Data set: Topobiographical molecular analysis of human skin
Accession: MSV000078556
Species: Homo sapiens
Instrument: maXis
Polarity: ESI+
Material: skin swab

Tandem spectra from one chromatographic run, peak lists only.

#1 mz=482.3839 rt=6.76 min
[465.3765,100%]
[283.1729,71%]
[466.3795,20%]
[133.0833,15%]
[177.1099,14%]
[284.1754,9%]
[271.2617,7%]
[467.3835,6%]
[183.2082,4%]

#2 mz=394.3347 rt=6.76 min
[195.1201,100%]
[377.3239,60%]
[133.0834,19%]
[378.3270,18%]
[196.1233,13%]
[177.1112,8%]
[127.1462,6%]

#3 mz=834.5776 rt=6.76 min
[817.5857,100%]
[365.1372,45%]
[818.5915,37%]
[315.2843,29%]
[177.1125,27%]
[85.0998,21%]
[105.0655,20%]
[292.1220,20%]
[179.1200,19%]
[265.1626,19%]

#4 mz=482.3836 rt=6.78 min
[465.3769,100%]
[283.1735,78%]
[466.3794,30%]
[133.0840,16%]
[177.1098,11%]
[284.1764,11%]
[467.3834,8%]
[271.2631,6%]
[315.2856,6%]
[221.1362,5%]

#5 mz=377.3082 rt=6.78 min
[195.1212,100%]
[133.0852,40%]
[196.1239,22%]
[151.0942,17%]
[128.1485,17%]
[177.1103,15%]
[134.0868,11%]
[105.0329,9%]
[147.9784,8%]
[305.2190,8%]

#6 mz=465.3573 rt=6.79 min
[283.1723,100%]
[133.0841,56%]
[284.1786,28%]
[177.1081,26%]
[239.1446,23%]
[221.1327,15%]
[195.1196,12%]
[183.2048,9%]
[271.2656,8%]
[227.2304,8%]

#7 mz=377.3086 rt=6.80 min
[195.1197,100%]
[133.0837,49%]
[196.1264,15%]
[134.0853,15%]
[113.1318,9%]
[177.1091,9%]
[127.1462,8%]
[173.0810,6%]
[89.0512,6%]
[312.1561,6%]

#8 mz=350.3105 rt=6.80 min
[151.0941,100%]
[333.2983,40%]
[133.0850,14%]
[153.1008,9%]
[152.0985,9%]
[271.2610,7%]
[111.1150,6%]
[334.3025,6%]
[183.2045,5%]
[311.6926,4%]

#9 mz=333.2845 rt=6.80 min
[149.0576,100%]
[105.0323,24%]
[151.0953,20%]
[133.0826,17%]
[150.0617,14%]
[106.0340,9%]
[308.7372,5%]
[107.0680,5%]
[152.0984,5%]
[151.0658,4%]

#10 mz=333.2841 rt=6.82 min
[149.0575,100%]
[105.0311,19%]
[150.0602,10%]
[151.0941,9%]
[133.0820,7%]
[140.0202,5%]
[183.2169,5%]
[163.1498,4%]
[208.0940,4%]
[331.0618,4%]

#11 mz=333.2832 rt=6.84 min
[149.0584,100%]
[105.0322,29%]
[151.0943,26%]
[150.0599,16%]
[314.2392,9%]
[289.2003,8%]
[290.7000,7%]
[320.1062,7%]
[111.1172,7%]
[206.1112,7%]

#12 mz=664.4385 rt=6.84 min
[365.1327,100%]
[325.1967,40%]
[329.8799,23%]
[661.5126,23%]
[235.0630,20%]
[309.2266,20%]
[141.1163,20%]
[155.0975,19%]
[220.1163,19%]
[660.5154,19%]

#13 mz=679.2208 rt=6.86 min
[365.1341,100%]
[337.1029,77%]
[366.1359,37%]
[338.1035,17%]
[367.1403,8%]
[676.4533,4%]

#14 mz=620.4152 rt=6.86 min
[249.1618,100%]
[366.1423,97%]
[155.0974,76%]
[269.1278,74%]
[296.1933,74%]
[337.1158,74%]
[435.2318,74%]
[137.0972,68%]
[163.0279,68%]
[215.1769,68%]

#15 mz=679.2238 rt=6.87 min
[365.1341,100%]
[337.1024,54%]
[366.1351,31%]
[338.1039,14%]
[367.1377,6%]

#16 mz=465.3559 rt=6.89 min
[283.1726,100%]
[133.0840,41%]
[177.1105,25%]
[221.1373,23%]
[135.1003,20%]
[427.1076,15%]
[131.0865,14%]
[463.2963,14%]
[184.2154,12%]
[283.2569,11%]

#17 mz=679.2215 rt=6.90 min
[365.1336,100%]
[337.1026,57%]
[366.1365,28%]
[338.1053,16%]
[339.1079,7%]
[367.1401,4%]

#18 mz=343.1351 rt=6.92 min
[163.0733,100%]
[105.0314,34%]
[164.0778,28%]
[106.0356,5%]
[300.1656,4%]
[314.1582,4%]

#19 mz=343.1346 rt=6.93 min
[163.0733,100%]
[105.0312,56%]
[164.0769,25%]
[106.0358,13%]
[311.2577,6%]
[327.0766,6%]
[123.0795,6%]
[240.2340,5%]
[305.1635,5%]
[76.9368,5%]

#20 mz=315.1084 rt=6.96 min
[149.0576,100%]
[105.0321,13%]
[177.0871,11%]
[150.0622,10%]
[313.1581,7%]
[178.0938,4%]

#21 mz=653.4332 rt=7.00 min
[337.1022,100%]
[338.1055,28%]
[339.1074,4%]

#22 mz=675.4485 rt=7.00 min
[365.1331,100%]
[337.1032,47%]
[366.1392,12%]
[338.1009,4%]

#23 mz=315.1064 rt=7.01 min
[149.0576,100%]
[105.0312,26%]
[150.0598,20%]
[106.0358,13%]
[177.0920,11%]
[313.1650,10%]
[109.0977,7%]
[147.1162,6%]
[211.1913,6%]
[228.0623,5%]

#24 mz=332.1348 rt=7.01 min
[149.0581,100%]
[105.0317,32%]
[150.0602,24%]
[151.0919,14%]
[106.0362,9%]
[149.0139,6%]
[213.1287,5%]
[295.1882,5%]
[195.0964,5%]
[151.0609,4%]

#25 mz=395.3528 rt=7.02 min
[195.1213,100%]
[377.3221,67%]
[133.0848,21%]
[378.3255,19%]
[196.1242,11%]
[145.0999,10%]
[393.3398,10%]
[177.1085,10%]
[275.2749,9%]
[105.0685,7%]

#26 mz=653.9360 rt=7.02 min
[337.1021,100%]
[338.1067,25%]
[365.1334,11%]
[339.1080,6%]
[652.4310,5%]
[311.2516,4%]

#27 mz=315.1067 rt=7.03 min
[149.0581,100%]
[105.0318,42%]
[313.1570,17%]
[177.0909,14%]
[150.0827,9%]
[151.0610,8%]
[248.8984,8%]
[293.6975,8%]
[115.0516,8%]
[150.0557,8%]

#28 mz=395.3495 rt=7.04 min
[195.1205,100%]
[377.3244,86%]
[145.0988,58%]
[133.0978,34%]
[378.3321,32%]
[241.1949,24%]
[159.1156,24%]
[147.1146,23%]
[131.0838,22%]
[199.1451,22%]

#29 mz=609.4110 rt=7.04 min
[395.3632,100%]
[163.0738,88%]
[579.3939,48%]
[124.0784,45%]
[412.3688,41%]
[133.0851,39%]
[365.1346,36%]
[333.1885,35%]
[221.1144,34%]
[600.9178,34%]

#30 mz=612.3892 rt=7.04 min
[609.9388,100%]
[609.4338,86%]
[610.4371,43%]
[395.3620,27%]
[337.1036,20%]
[601.4174,16%]
[267.1543,15%]
[601.9143,15%]
[274.1758,14%]
[603.9207,14%]

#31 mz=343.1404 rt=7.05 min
[163.0736,100%]
[105.0313,39%]
[164.0764,19%]
[106.0356,8%]
[341.2619,5%]
[264.1882,4%]

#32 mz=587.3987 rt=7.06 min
[578.9096,100%]
[581.3859,90%]
[337.1048,65%]
[365.1443,61%]
[146.0955,53%]
[333.1844,51%]
[374.2655,51%]
[566.0099,51%]
[111.0710,49%]
[177.1150,49%]

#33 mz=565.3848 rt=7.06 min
[557.4008,100%]
[556.8937,85%]
[102.0650,65%]
[557.8914,58%]
[458.7881,57%]
[333.1888,42%]
[133.0836,40%]
[131.0705,38%]
[559.8776,37%]
[513.8766,35%]

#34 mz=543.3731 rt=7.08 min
[534.8795,100%]
[535.3797,58%]
[537.8508,49%]
[133.0847,26%]
[395.4777,20%]
[117.0875,17%]
[337.1004,16%]
[537.3621,15%]
[436.7740,14%]
[535.8891,14%]

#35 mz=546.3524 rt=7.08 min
[543.3960,100%]
[543.8975,98%]
[534.8813,56%]
[535.3794,39%]
[544.3987,34%]
[537.3595,33%]
[337.0992,23%]
[333.1885,20%]
[537.8616,19%]
[538.3651,17%]

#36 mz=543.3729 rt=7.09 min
[534.8819,100%]
[535.3853,46%]
[537.3604,31%]
[535.8870,25%]
[510.0039,21%]
[537.8589,21%]
[509.3615,18%]
[133.0806,17%]
[536.3905,16%]
[519.0085,15%]

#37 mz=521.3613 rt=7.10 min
[512.8677,100%]
[513.3702,72%]
[515.3472,67%]
[133.0838,60%]
[513.8691,36%]
[349.7825,24%]
[515.8458,24%]
[102.0664,21%]
[124.0806,21%]
[509.2942,20%]

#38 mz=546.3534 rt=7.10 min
[543.8983,100%]
[543.3994,78%]
[534.8793,70%]
[544.3914,49%]
[535.3812,29%]
[537.3621,28%]
[333.1831,26%]
[535.8895,23%]
[537.8560,22%]
[177.1122,20%]

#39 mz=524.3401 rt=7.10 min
[521.8865,100%]
[521.3813,62%]
[513.3688,54%]
[512.8669,48%]
[522.3849,44%]
[515.3448,35%]
[133.0842,32%]
[377.2136,23%]
[515.8491,21%]
[177.1098,20%]

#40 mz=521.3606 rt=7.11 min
[512.8693,100%]
[513.3695,48%]
[515.3483,45%]
[515.8476,18%]
[513.8718,17%]
[133.0847,15%]
[417.2326,13%]
[221.1339,13%]
[177.1107,12%]
[102.0651,12%]

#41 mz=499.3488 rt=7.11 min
[490.8554,100%]
[493.3317,70%]
[491.3569,62%]
[493.8383,35%]
[177.0866,18%]
[133.0816,17%]
[492.3576,17%]
[491.8610,15%]
[393.2429,14%]
[392.7433,14%]

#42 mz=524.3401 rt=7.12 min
[521.8842,100%]
[512.8684,96%]
[515.3505,74%]
[521.3828,70%]
[513.3785,33%]
[522.3779,28%]
[521.2147,27%]
[522.2150,25%]
[365.1379,22%]
[515.8485,19%]

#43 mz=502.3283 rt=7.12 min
[499.3707,100%]
[493.3329,74%]
[491.3582,71%]
[499.8697,68%]
[490.8567,63%]
[491.8591,44%]
[493.8344,33%]
[500.3687,32%]
[133.0808,28%]
[395.2270,28%]

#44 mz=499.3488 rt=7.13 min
[490.8567,100%]
[491.3567,80%]
[493.3335,54%]
[493.8355,30%]
[491.8561,25%]
[133.0845,18%]
[177.1119,16%]
[295.6941,16%]
[177.0902,15%]
[285.2781,15%]

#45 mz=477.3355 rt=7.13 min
[468.8427,100%]
[469.3452,53%]
[471.3195,39%]
[471.8214,23%]
[469.8436,16%]
[370.7326,14%]
[133.0828,13%]
[177.1099,12%]
[362.2170,10%]
[373.2092,8%]

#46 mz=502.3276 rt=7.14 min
[499.3690,100%]
[490.8580,64%]
[493.3292,64%]
[499.8677,45%]
[491.8590,37%]
[491.3595,35%]
[500.3756,28%]
[177.0853,25%]
[177.1141,17%]
[494.3364,15%]

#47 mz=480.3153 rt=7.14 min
[471.3204,100%]
[469.3445,73%]
[468.8415,65%]
[477.3547,58%]
[471.8217,53%]
[477.8587,32%]
[469.8469,26%]
[133.0824,25%]
[478.3501,19%]
[141.1092,17%]

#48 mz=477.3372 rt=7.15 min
[468.8421,100%]
[469.3439,65%]
[471.3206,41%]
[469.8475,24%]
[471.8232,17%]
[133.0829,13%]
[362.2188,9%]
[470.3394,8%]
[373.7126,8%]
[210.1102,7%]

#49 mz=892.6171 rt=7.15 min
[875.6251,100%]
[133.0806,80%]
[876.6309,80%]
[177.1044,66%]
[889.5438,60%]
[293.2172,58%]
[220.1221,56%]
[329.3009,56%]
[690.0085,54%]
[137.0996,50%]

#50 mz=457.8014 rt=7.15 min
[446.8302,100%]
[449.3078,82%]
[449.8109,50%]
[447.3312,40%]
[455.3453,34%]
[447.8340,25%]
[349.2210,24%]
[351.1948,23%]
[455.8419,20%]
[133.0832,17%]

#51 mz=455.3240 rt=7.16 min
[449.3073,100%]
[446.8281,96%]
[447.3296,54%]
[351.1966,44%]
[447.8337,33%]
[449.8082,31%]
[133.0832,29%]
[141.1111,21%]
[348.7241,18%]
[438.3178,16%]

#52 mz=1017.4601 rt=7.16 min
[427.2212,100%]
[599.2764,100%]
[495.2520,91%]
[545.2336,88%]
[600.2960,85%]
[695.3566,82%]
[108.0846,79%]
[421.1826,76%]
[95.0832,74%]
[429.1973,74%]

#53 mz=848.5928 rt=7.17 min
[831.6023,100%]
[832.5974,99%]
[133.0850,66%]
[177.1097,26%]
[187.0800,25%]
[547.2740,22%]
[221.1329,21%]
[175.0946,20%]
[508.0703,20%]
[424.1951,20%]

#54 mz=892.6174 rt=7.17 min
[875.6208,100%]
[427.2124,48%]
[876.6192,48%]
[890.4280,42%]
[748.6843,40%]
[877.6536,38%]
[889.6094,38%]
[219.1203,37%]
[221.1262,37%]
[285.2894,37%]

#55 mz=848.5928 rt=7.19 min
[831.6006,100%]
[133.0822,75%]
[832.5989,70%]
[221.1359,43%]
[833.6191,39%]
[177.1126,28%]
[161.1144,28%]
[265.1618,28%]
[635.3859,26%]
[117.0856,25%]

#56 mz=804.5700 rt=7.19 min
[787.5772,100%]
[133.0810,28%]
[788.5756,26%]
[329.3031,14%]
[489.0138,13%]
[765.5057,13%]
[743.5533,12%]
[121.1001,11%]
[224.1728,11%]
[265.1642,11%]

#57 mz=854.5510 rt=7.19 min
[850.6484,100%]
[661.8546,61%]
[405.2518,56%]
[127.1444,54%]
[314.2849,54%]
[475.3017,54%]
[243.1356,51%]
[250.1577,51%]
[307.2543,51%]
[313.1510,51%]

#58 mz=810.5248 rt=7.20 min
[806.6084,100%]
[807.6233,80%]
[365.1377,44%]
[808.6176,33%]
[337.1012,29%]
[789.5795,28%]
[98.9814,27%]
[133.0827,27%]
[807.5405,27%]
[808.4647,27%]

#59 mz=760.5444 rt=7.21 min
[743.5478,100%]
[744.5528,72%]
[133.0832,46%]
[177.1087,35%]
[365.1390,28%]
[285.2767,26%]
[221.1382,20%]
[309.1859,17%]
[397.2480,17%]
[506.3956,17%]

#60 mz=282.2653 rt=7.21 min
[247.2389,100%]
[265.2504,95%]
[109.1000,39%]
[248.2446,39%]
[123.1130,38%]
[114.0905,37%]
[125.1293,35%]
[135.1170,33%]
[125.0937,30%]
[139.1091,26%]

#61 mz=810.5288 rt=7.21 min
[807.6151,100%]
[806.5997,75%]
[480.4388,56%]
[790.5880,56%]
[789.5903,53%]
[236.1310,51%]
[197.1121,47%]
[204.0811,47%]
[221.1350,47%]
[337.1012,47%]

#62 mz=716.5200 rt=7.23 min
[699.5212,100%]
[700.5248,40%]
[285.2735,32%]
[133.0820,26%]
[329.3029,22%]
[701.5283,22%]
[177.1082,21%]
[401.2195,15%]
[503.3059,14%]
[713.4412,13%]

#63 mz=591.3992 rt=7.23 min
[411.3592,100%]
[412.3639,27%]
[429.3673,10%]
[413.3678,8%]
[253.1982,4%]

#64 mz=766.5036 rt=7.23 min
[762.5787,100%]
[763.5873,96%]
[365.1279,65%]
[421.2315,65%]
[420.2446,62%]
[746.5477,60%]
[394.2648,58%]
[689.4183,58%]
[265.1423,51%]
[449.1828,49%]

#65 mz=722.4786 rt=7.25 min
[719.5483,100%]
[718.5546,81%]
[381.1111,70%]
[287.1347,66%]
[359.1931,64%]
[463.2727,64%]
[203.0939,62%]
[243.1480,60%]
[147.1162,55%]
[177.1103,55%]

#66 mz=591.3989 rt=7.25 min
[411.3597,100%]
[412.3589,20%]
[429.3687,15%]
[589.4263,11%]
[163.1498,8%]
[410.2300,8%]
[177.1114,8%]
[572.4232,8%]
[228.0864,7%]
[293.9565,7%]

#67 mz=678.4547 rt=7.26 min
[365.1338,100%]
[337.1018,47%]
[366.1370,19%]
[338.1043,8%]

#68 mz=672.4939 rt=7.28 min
[655.4973,100%]
[105.0313,84%]
[656.5025,79%]
[133.0845,70%]
[163.0716,62%]
[117.0899,40%]
[329.3009,34%]
[657.4911,33%]
[593.4764,31%]
[282.8387,30%]

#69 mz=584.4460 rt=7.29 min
[567.4437,100%]
[568.4474,56%]
[371.2251,27%]
[285.2782,22%]
[133.0840,19%]
[177.1101,18%]
[221.1369,14%]
[329.3040,13%]
[569.4436,12%]
[435.3741,10%]

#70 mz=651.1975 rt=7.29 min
[337.1031,100%]
[338.1048,14%]
[649.4351,11%]

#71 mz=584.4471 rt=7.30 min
[567.4441,100%]
[568.4503,39%]
[133.0840,28%]
[371.2249,15%]
[329.3019,15%]
[285.2751,12%]
[177.1099,11%]
[221.1384,11%]
[569.4501,11%]
[372.2240,6%]

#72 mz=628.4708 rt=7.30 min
[611.4696,100%]
[612.4702,45%]
[415.2524,22%]
[177.1072,18%]
[613.4726,18%]
[592.4208,15%]
[265.1618,14%]
[329.3062,13%]
[416.2501,13%]
[197.2228,13%]

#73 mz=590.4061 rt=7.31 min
[411.3516,100%]
[199.1213,86%]
[184.0710,83%]
[588.4931,83%]
[251.1285,77%]
[285.2747,77%]
[570.4649,77%]
[297.1796,74%]
[243.2627,71%]
[248.1273,69%]

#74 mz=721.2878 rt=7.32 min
[177.0886,100%]
[105.0317,85%]
[178.0882,46%]
[123.0402,35%]
[133.0841,35%]
[141.1115,29%]
[507.2594,29%]
[719.4161,29%]
[599.2766,28%]
[378.1961,26%]

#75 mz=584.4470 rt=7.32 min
[567.4431,100%]
[568.4445,36%]
[133.0823,31%]
[569.4422,26%]
[581.3638,22%]
[371.2179,18%]
[285.2773,17%]
[221.1376,15%]
[177.1081,10%]
[365.1331,9%]

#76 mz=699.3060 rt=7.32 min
[177.0885,100%]
[377.1907,52%]
[105.0319,42%]
[163.0738,23%]
[577.3008,14%]
[393.3195,13%]
[168.1058,11%]
[378.1970,11%]
[261.0661,10%]
[505.2483,10%]

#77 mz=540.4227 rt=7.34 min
[523.4189,100%]
[524.4221,23%]
[327.1977,20%]
[133.0845,17%]
[329.3000,11%]
[285.2758,10%]
[177.1100,9%]
[221.1353,7%]
[197.2245,5%]
[525.4241,5%]

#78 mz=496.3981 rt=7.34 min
[479.3921,100%]
[480.3958,34%]
[283.1732,30%]
[177.1083,20%]
[285.2776,19%]
[133.0840,16%]
[329.3041,10%]
[481.3999,8%]
[241.2523,8%]
[284.1777,6%]

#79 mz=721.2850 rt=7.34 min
[381.1077,100%]
[105.0304,69%]
[177.0880,48%]
[178.0982,43%]
[365.1323,42%]
[384.9058,37%]
[378.1968,33%]
[366.1355,32%]
[411.3703,32%]
[377.1790,30%]

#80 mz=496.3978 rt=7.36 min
[479.3919,100%]
[480.3932,29%]
[283.1737,26%]
[133.0838,21%]
[177.1104,17%]
[285.2747,17%]
[329.2995,8%]
[481.3984,7%]
[435.3607,6%]
[197.2227,5%]

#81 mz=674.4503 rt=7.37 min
[365.1327,100%]
[337.0995,42%]
[512.4220,33%]
[513.4400,20%]
[343.1537,16%]
[514.4021,14%]
[163.0697,13%]
[338.1081,12%]
[190.1106,11%]
[169.9539,9%]

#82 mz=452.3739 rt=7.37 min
[435.3647,100%]
[239.1476,29%]
[133.0843,21%]
[436.3697,21%]
[285.2767,9%]
[177.1099,7%]
[437.3709,6%]

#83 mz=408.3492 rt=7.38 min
[391.3390,100%]
[195.1214,43%]
[392.3437,19%]
[133.0828,14%]
[393.3419,8%]
[177.1106,6%]
[151.0939,6%]
[285.2756,5%]
[111.1176,4%]

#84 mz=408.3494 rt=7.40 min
[391.3394,100%]
[392.3390,36%]
[195.1194,32%]
[177.1135,20%]
[133.0840,16%]
[329.3015,13%]
[107.0680,12%]
[285.2781,11%]
[151.0945,9%]
[251.0435,9%]

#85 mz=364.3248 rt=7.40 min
[151.0945,100%]
[347.3155,57%]
[243.0967,26%]
[348.3160,19%]
[164.0756,13%]
[321.1150,11%]
[197.2210,9%]
[274.1956,9%]
[105.0696,9%]
[133.0860,9%]

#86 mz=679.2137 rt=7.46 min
[365.1332,100%]
[337.1020,56%]
[366.1349,29%]
[338.1046,13%]
[367.1366,5%]

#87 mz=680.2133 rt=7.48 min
[365.1325,100%]
[337.1020,54%]
[366.1374,30%]
[338.1052,15%]
[367.1422,5%]

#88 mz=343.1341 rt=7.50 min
[163.0732,100%]
[105.0320,69%]
[164.0747,17%]
[106.0379,9%]
[165.0800,7%]
[307.7287,6%]
[298.0785,6%]
[319.2035,6%]
[327.0300,6%]
[327.2098,6%]

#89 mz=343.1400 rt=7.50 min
[163.0743,100%]
[105.0322,31%]
[164.0769,10%]

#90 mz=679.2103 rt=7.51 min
[365.1337,100%]
[337.1018,48%]
[366.1371,23%]
[338.1060,8%]
[367.1372,4%]

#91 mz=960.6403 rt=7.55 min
[309.2761,100%]
[310.2843,24%]
[125.0970,10%]
[721.1547,9%]
[136.1167,8%]
[174.1552,8%]
[485.3804,8%]
[620.1320,8%]
[881.5455,8%]
[903.5519,8%]

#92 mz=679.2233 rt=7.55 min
[365.1332,100%]
[337.1026,79%]
[366.1356,31%]
[338.1055,12%]
[367.1377,4%]

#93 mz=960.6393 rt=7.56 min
[309.2766,100%]
[357.7064,15%]
[956.6027,14%]
[310.2822,14%]
[421.3011,14%]
[944.6636,14%]
[337.1021,13%]
[943.6530,12%]
[107.9669,11%]
[177.1141,11%]

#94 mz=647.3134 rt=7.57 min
[337.1024,100%]
[527.3871,28%]
[149.0591,9%]
[338.1052,9%]
[142.9321,9%]
[256.1713,9%]
[243.1140,7%]
[239.1377,7%]
[308.1857,6%]
[645.2554,6%]

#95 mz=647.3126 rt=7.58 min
[337.1018,100%]
[528.3967,13%]
[645.4627,12%]
[373.2242,9%]
[317.0333,9%]
[102.0631,8%]
[215.0926,8%]
[241.0879,8%]
[309.1241,8%]
[373.1973,8%]

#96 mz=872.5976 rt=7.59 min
[309.2752,100%]
[310.2849,21%]
[109.0978,16%]
[870.6115,15%]
[859.0240,12%]
[161.0919,11%]
[802.2703,11%]
[87.0440,10%]
[353.2084,10%]
[823.0932,10%]

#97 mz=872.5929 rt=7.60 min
[309.2776,100%]
[310.2762,34%]
[133.0846,19%]
[855.6203,15%]
[856.6068,13%]
[437.0258,10%]
[196.9839,9%]
[293.2106,9%]
[660.0969,9%]
[737.4609,9%]

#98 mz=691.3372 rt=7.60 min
[571.4142,100%]
[166.1269,65%]
[572.4220,50%]
[365.1347,47%]
[190.1162,45%]
[689.4575,45%]
[146.0932,41%]
[187.1209,39%]
[239.0893,38%]
[286.1688,36%]

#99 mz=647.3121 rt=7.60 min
[337.1008,100%]
[527.3862,15%]
[365.1378,12%]
[239.0855,10%]
[639.4305,8%]
[407.8056,8%]
[334.0058,7%]
[423.3441,7%]
[524.8281,7%]
[218.1122,7%]

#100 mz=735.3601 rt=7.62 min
[615.4421,100%]
[634.4533,59%]
[635.4626,42%]
[616.4459,34%]
[571.4202,27%]
[465.1363,23%]
[311.2332,21%]
[177.1194,21%]
[265.1619,21%]
[633.4556,20%]
